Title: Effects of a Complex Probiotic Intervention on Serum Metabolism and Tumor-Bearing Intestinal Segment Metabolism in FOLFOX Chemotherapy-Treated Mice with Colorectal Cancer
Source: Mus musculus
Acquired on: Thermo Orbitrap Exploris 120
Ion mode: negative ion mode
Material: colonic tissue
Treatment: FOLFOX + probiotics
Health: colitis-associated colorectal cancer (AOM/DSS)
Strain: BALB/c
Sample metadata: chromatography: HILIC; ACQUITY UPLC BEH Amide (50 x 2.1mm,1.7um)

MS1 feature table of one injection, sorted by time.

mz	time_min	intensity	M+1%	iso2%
459.057	3.59	3.0e5	-	-
235.030	3.59	2.8e5	-	-
317.033	3.59	2.7e5	-	-
245.113	3.59	2.3e5	-	-
399.036	3.59	2.1e5	-	-
481.039	3.59	1.9e5	-	-
259.104	3.59	1.8e5	-	-
153.027	3.59	1.8e5	-	-
295.051	3.59	1.8e5	-	-
125.900	3.59	1.7e5	-	-
541.059	3.59	1.5e5	-	-
454.028	3.59	1.5e5	-	-
245.088	3.59	1.5e5	-	-
218.066	3.60	4.8e5	-	-
211.083	3.60	3.3e5	-	-
267.071	3.60	1.8e5	-	-
445.130	3.61	7.2e5	16	-
188.067	3.61	6.6e5	-	-
145.050	3.61	3.0e5	-	-
170.056	3.61	1.3e5	-	-
270.070	3.61	1.3e5	-	-
273.044	3.61	1.3e5	-	-
214.048	3.63	1.2e6	-	-
296.051	3.63	2.3e5	-	-
378.054	3.63	1.8e5	-	-
460.057	3.63	1.3e5	-	-
77.054	3.64	7.3e5	-	-
262.954	3.64	2.9e5	-	-
120.038	3.64	2.8e5	-	-
225.029	3.64	1.9e5	-	-
102.027	3.64	1.9e5	-	-
131.034	3.65	6.4e5	-	-
221.004	3.65	3.3e5	-	-
344.957	3.65	2.8e5	-	-
303.006	3.65	2.6e5	-	-
495.168	3.65	2.0e5	-	-
385.009	3.65	1.7e5	-	-
299.005	3.65	1.6e5	-	-
359.118	3.66	1.1e6	-	-
188.056	3.66	9.8e5	-	-
99.008	3.66	6.4e5	-	-
76.039	3.66	5.1e5	-	-
120.029	3.66	2.5e5	-	-
324.049	3.66	2.4e5	-	-
278.012	3.66	2.3e5	-	-
365.030	3.66	2.2e5	-	-
321.079	3.66	2.1e5	-	-
447.033	3.66	1.9e5	-	-
290.022	3.66	1.7e5	-	-
282.957	3.66	1.5e5	-	-
381.007	3.66	1.5e5	-	-
215.032	3.68	1.4e6	-	-
367.104	3.68	1.1e6	-	-
298.113	3.68	6.8e5	-	-
195.050	3.68	6.5e5	-	-
217.029	3.68	4.8e5	-	-
283.028	3.68	3.6e5	17	-
366.107	3.68	3.0e5	-	-
225.061	3.68	2.1e5	-	-
330.083	3.68	1.4e5	-	-
352.064	3.68	1.3e5	-	-
135.030	3.68	1.2e5	-	-
182.022	3.69	1.3e6	-	-
267.071	3.69	7.3e5	-	-
562.124	3.69	4.6e5	-	-
240.036	3.69	4.5e5	-	-
113.035	3.69	4.3e5	-	-
586.085	3.69	2.4e5	-	-
200.032	3.69	1.6e5	-	-
177.040	3.69	1.5e5	-	-
668.088	3.69	1.4e5	-	-
173.092	3.69	1.4e5	-	-
566.169	3.69	1.4e5	-	-
584.105	3.69	1.3e5	-	-
480.121	3.70	1.4e6	16	-
253.008	3.70	1.3e6	-	-
573.217	3.70	8.9e5	-	-
154.062	3.70	8.8e5	7	-
319.090	3.70	8.2e5	-	-
171.006	3.70	7.5e5	-	-
655.220	3.70	4.5e5	-	-
420.100	3.70	4.0e5	-	-
399.003	3.70	3.9e5	-	-
414.092	3.70	3.4e5	-	-
317.001	3.70	3.1e5	-	-
504.082	3.70	2.9e5	15	-
274.990	3.70	2.9e5	-	-
402.163	3.70	2.9e5	-	-
400.097	3.70	2.7e5	-	-
338.097	3.70	2.5e5	-	-
502.102	3.70	2.4e5	-	-
496.095	3.70	2.2e5	-	-
279.024	3.70	2.0e5	-	-
481.006	3.70	1.9e5	-	-
388.147	3.70	1.8e5	-	-
152.995	3.70	1.7e5	-	-
483.096	3.70	1.6e5	-	-
318.095	3.70	1.6e5	-	-
484.166	3.70	1.5e5	-	-
331.263	3.70	1.5e5	-	-
356.993	3.70	1.4e5	-	-
401.092	3.70	1.4e5	-	-
345.094	3.71	4.3e5	-	-
180.054	3.71	3.4e5	-	-
302.100	3.71	3.2e5	-	-
114.019	3.71	2.5e5	-	-
253.049	3.71	2.4e5	-	-
324.092	3.72	1.2e6	12	-
130.050	3.72	2.9e5	-	-
403.147	3.73	6.8e5	-	-
296.050	3.73	3.4e5	-	-
85.029	3.73	3.1e5	-	-
275.087	3.73	2.8e5	-	-
259.018	3.73	2.6e5	-	-
311.073	3.73	2.3e5	-	-
409.161	3.73	2.2e5	-	-
239.033	3.73	1.8e5	-	-
594.164	3.73	1.8e5	-	-
314.096	3.73	1.5e5	-	-
389.096	3.74	1.5e6	-	-
405.064	3.74	1.4e6	17	-
230.066	3.74	1.1e6	10	-
574.099	3.74	1.1e6	13	-
552.117	3.74	8.9e5	-	-
166.014	3.74	8.5e5	-	-
580.113	3.74	7.7e5	-	-
562.089	3.74	7.6e5	-	-
217.046	3.74	7.2e5	-	-
558.131	3.74	6.7e5	-	-
231.061	3.74	6.4e5	-	-
135.980	3.74	6.0e5	-	-
147.042	3.74	4.9e5	-	-
411.078	3.74	4.9e5	-	-
399.056	3.74	4.9e5	-	-
299.025	3.74	4.7e5	-	-
596.083	3.74	4.1e5	36	-
590.072	3.74	3.5e5	29	-
743.133	3.74	3.4e5	-	-
568.091	3.74	3.2e5	-	-
181.985	3.74	3.2e5	-	-
749.147	3.74	3.0e5	-	-
380.058	3.74	2.8e5	-	-
122.024	3.74	2.7e5	-	-
771.130	3.74	2.6e5	-	-
468.060	3.74	2.1e5	-	-
421.038	3.74	2.1e5	-	-
602.095	3.74	2.1e5	-	-
156.030	3.74	2.0e5	-	-
209.029	3.74	1.8e5	-	-
787.101	3.74	1.8e5	-	-
759.106	3.74	1.7e5	-	-
316.054	3.74	1.7e5	-	-
270.047	3.74	1.3e5	-	-
82.954	3.74	1.3e5	-	-
512.111	3.75	1.4e6	10	-
365.057	3.75	1.4e6	5	-
331.054	3.75	1.4e6	10	7
134.049	3.75	1.3e6	-	-
353.036	3.75	1.3e6	9	9
506.097	3.75	1.3e6	17	-
528.080	3.75	1.2e6	14	8
534.092	3.75	1.0e6	11	-
107.066	3.75	9.2e5	-	-
243.061	3.75	8.9e5	-	-
349.089	3.75	7.0e5	-	-
293.098	3.75	5.7e5	-	-
490.129	3.75	5.5e5	-	-
522.071	3.75	5.3e5	-	-
488.160	3.75	5.2e5	-	-
484.115	3.75	5.0e5	-	-
518.124	3.75	4.8e5	-	-
697.114	3.75	4.6e5	22	-
703.127	3.75	4.5e5	17	-
299.112	3.75	4.4e5	-	-
320.090	3.75	4.2e5	-	-
245.970	3.75	4.2e5	-	-
305.044	3.75	3.7e5	-	-
681.145	3.75	3.7e5	15	-
540.106	3.75	3.2e5	-	-
765.117	3.75	3.2e5	-	-
136.964	3.75	3.1e5	-	-
675.131	3.75	2.8e5	-	-
500.089	3.75	2.8e5	-	-
371.071	3.75	2.5e5	-	-
400.057	3.75	2.5e5	-	-
496.142	3.75	2.4e5	-	-
713.087	3.75	2.4e5	-	-
183.970	3.75	2.4e5	-	-
709.141	3.75	2.1e5	-	-
691.103	3.75	1.9e5	-	-
687.158	3.75	1.8e5	-	-
735.069	3.75	1.8e5	-	-
251.984	3.75	1.6e5	-	-
342.071	3.75	1.4e5	-	-
612.055	3.75	1.3e5	-	-
340.114	3.75	1.3e5	-	-
228.048	3.76	1.0e6	8	-
375.017	3.76	7.3e5	10	-
253.004	3.76	6.4e5	-	-
304.060	3.76	5.8e5	-	-
550.064	3.76	5.3e5	15	-
381.031	3.76	4.8e5	-	-
234.062	3.76	4.2e5	-	-
544.052	3.76	4.2e5	-	-
719.098	3.76	4.2e5	26	-
422.039	3.76	3.9e5	-	-
197.067	3.76	3.4e5	-	-
725.110	3.76	3.3e5	-	-
444.022	3.76	3.0e5	-	-
428.053	3.76	2.9e5	-	-
556.076	3.76	2.7e5	-	-
288.119	3.76	2.0e5	-	-
741.080	3.76	2.0e5	-	-
184.001	3.76	1.9e5	-	-
228.036	3.76	1.8e5	-	-
438.013	3.76	1.7e5	-	-
209.040	3.76	1.6e5	-	-
613.057	3.76	1.6e5	-	-
494.174	3.76	1.6e5	-	-
459.995	3.76	1.5e5	-	-
619.070	3.76	1.4e5	-	-
566.035	3.76	1.3e5	-	-
237.036	3.78	1.3e6	-	-
266.004	3.78	7.5e5	-	-
256.044	3.78	7.1e5	-	-
160.024	3.78	5.7e5	-	-
404.103	3.78	3.5e5	-	-
272.017	3.78	2.7e5	-	-
441.047	3.78	2.3e5	-	-
457.021	3.78	2.2e5	-	-
268.978	3.78	1.8e5	-	-
450.035	3.78	1.7e5	-	-
287.985	3.78	1.7e5	-	-
244.013	3.78	1.5e5	-	-
246.996	3.78	1.4e5	-	-
463.034	3.78	1.4e5	-	-
447.060	3.78	1.3e5	-	-
332.033	3.79	5.4e5	-	-
348.006	3.79	2.1e5	-	-
338.047	3.79	2.0e5	-	-
414.035	3.79	1.9e5	-	-
323.046	3.80	1.1e6	-	-
307.078	3.80	8.5e5	-	-
345.027	3.80	6.9e5	-	-
329.060	3.80	4.1e5	-	-
361.002	3.80	3.0e5	-	-
339.020	3.80	3.0e5	-	-
317.038	3.80	2.9e5	-	-
492.082	3.80	2.6e5	-	-
514.064	3.80	2.1e5	-	-
351.042	3.80	2.1e5	-	-
443.006	3.80	1.7e5	-	-
247.093	3.80	1.7e5	-	-
498.095	3.80	1.6e5	-	-
408.024	3.80	1.6e5	-	-
430.008	3.80	1.4e5	-	-
369.066	3.80	1.4e5	-	-
427.032	3.80	1.4e5	-	-
274.176	3.80	1.4e5	-	-
372.026	3.81	2.5e5	-	-
478.066	3.81	2.4e5	-	-
500.048	3.81	2.1e5	-	-
456.083	3.81	2.1e5	-	-
522.031	3.81	1.6e5	-	-
354.992	3.82	1.1e6	22	62
309.030	3.82	9.8e5	-	-
331.012	3.82	8.2e5	6	-
154.012	3.82	7.4e5	-	-
235.991	3.82	4.6e5	-	-
203.030	3.82	4.5e5	-	-
303.022	3.82	4.1e5	-	-
71.014	3.82	4.0e5	-	-
374.977	3.82	4.0e5	-	-
508.014	3.82	3.7e5	-	-
346.986	3.82	3.5e5	14	-
314.964	3.82	3.4e5	-	-
442.068	3.82	3.2e5	-	-
325.005	3.82	3.0e5	-	-
376.974	3.82	3.0e5	-	-
275.021	3.82	2.7e5	-	-
327.000	3.82	1.9e5	-	-
464.051	3.82	1.7e5	-	-
279.034	3.82	1.5e5	-	-
394.007	3.82	1.5e5	-	-
486.032	3.82	1.5e5	-	-
245.077	3.82	1.3e5	-	-
251.988	3.83	8.6e5	7	6
214.033	3.83	6.5e5	-	-
217.991	3.83	5.6e5	-	-
288.033	3.83	5.2e5	14	-
273.037	3.83	5.0e5	-	-
238.989	3.83	3.5e5	-	-
415.993	3.83	2.3e5	-	-
214.020	3.83	2.2e5	-	-
428.989	3.83	1.7e5	-	-
229.997	3.83	1.5e5	-	-
318.017	3.84	7.2e5	-	-
400.020	3.84	2.4e5	-	-
413.015	3.84	2.2e5	-	-
320.992	3.84	1.5e5	-	-
247.970	3.84	1.4e5	-	-
254.963	3.84	1.3e5	-	-
333.991	3.85	3.4e5	-	-
273.970	3.85	1.3e5	-	-
336.966	3.85	1.3e5	-	-
246.980	3.87	1.9e5	-	-
359.167	3.87	1.4e5	-	-
263.012	3.87	1.3e5	-	-
217.082	3.88	3.7e5	-	-
264.108	3.88	2.8e5	-	-
244.007	3.88	1.9e5	-	-
386.032	3.88	1.3e5	-	-
306.075	3.89	6.7e5	-	-
346.055	3.89	6.4e5	11	-
223.019	3.89	3.6e5	-	-
305.022	3.89	3.0e5	-	-
387.025	3.89	1.7e5	18	-
345.015	3.89	1.5e5	-	-
203.022	3.89	1.5e5	-	-
236.004	3.90	4.3e5	8	7
198.017	3.90	2.7e5	-	-
240.870	3.90	2.0e5	-	-
237.870	3.90	1.5e5	-	-
234.871	3.90	1.3e5	-	-
238.869	3.90	1.3e5	-	-
308.055	3.91	3.0e5	-	-
328.058	3.91	1.7e5	-	-
243.098	3.91	1.7e5	-	-
344.957	3.91	1.5e5	-	-
226.996	3.92	9.1e5	-	-
233.077	3.92	7.0e5	9	-
274.104	3.92	3.0e5	-	-
258.156	3.92	2.1e5	-	-
258.038	3.92	2.0e5	-	-
321.129	3.92	2.0e5	-	-
255.059	3.92	1.7e5	-	-
272.088	3.92	1.3e5	-	-
308.998	3.92	1.3e5	-	-
219.062	3.94	3.9e5	-	-
260.088	3.94	2.6e5	-	-
262.954	3.94	2.2e5	-	-
323.027	3.94	1.9e5	-	-
239.114	3.94	1.7e5	-	-
202.035	3.94	1.5e5	-	-
353.076	3.95	5.5e5	-	-
307.114	3.95	4.9e5	13	-
143.991	3.95	4.9e5	-	-
560.139	3.95	2.0e5	-	-
375.058	3.95	1.8e5	-	-
365.030	3.95	1.6e5	-	-
239.039	3.95	1.5e5	-	-
320.055	3.95	1.5e5	-	-
381.007	3.95	1.4e5	40	-
321.086	3.96	1.2e6	11	-
201.025	3.96	1.1e6	-	-
235.953	3.96	9.2e5	-	-
257.006	3.96	7.5e5	-	-
217.002	3.96	7.3e5	8	-
343.068	3.96	3.6e5	-	-
172.957	3.96	2.7e5	-	-
173.965	3.96	2.3e5	-	-
299.005	3.96	1.9e5	-	-
154.947	3.96	1.8e5	-	-
247.989	3.96	1.7e5	-	-
166.983	3.96	1.6e5	-	-
225.049	3.96	1.5e5	-	-
101.981	3.96	1.4e5	-	-
178.972	3.96	1.3e5	-	-
203.067	3.97	7.3e5	-	-
229.082	3.97	1.4e5	-	-
270.938	3.98	1.4e6	-	-
210.972	3.98	1.1e6	-	-
354.973	3.98	1.0e6	-	-
200.944	3.98	8.2e5	-	-
419.053	3.98	3.5e5	-	-
218.913	3.99	2.3e5	-	-
130.014	3.99	2.1e5	-	-
174.004	3.99	1.7e5	-	-
328.235	3.99	1.6e5	-	-
236.883	4.01	1.2e6	-	-
314.863	4.01	1.0e6	-	-
97.959	4.01	1.0e6	-	-
254.893	4.01	8.8e5	-	-
330.850	4.01	6.0e5	-	-
330.840	4.01	5.6e5	-	-
198.918	4.01	3.5e5	-	-
316.871	4.01	3.3e5	-	-
294.888	4.01	3.1e5	-	-
175.936	4.01	2.6e5	-	-
179.882	4.01	2.6e5	-	-
198.927	4.01	2.6e5	-	-
316.859	4.01	2.4e5	-	-
217.908	4.01	1.8e5	-	-
332.846	4.01	1.7e5	-	-
396.824	4.01	1.5e5	-	-
238.879	4.01	1.5e5	-	-
1116.223	4.01	1.3e5	-	-
218.904	4.02	1.0e6	-	-
434.825	4.02	9.6e5	-	-
259.838	4.02	9.5e5	-	-
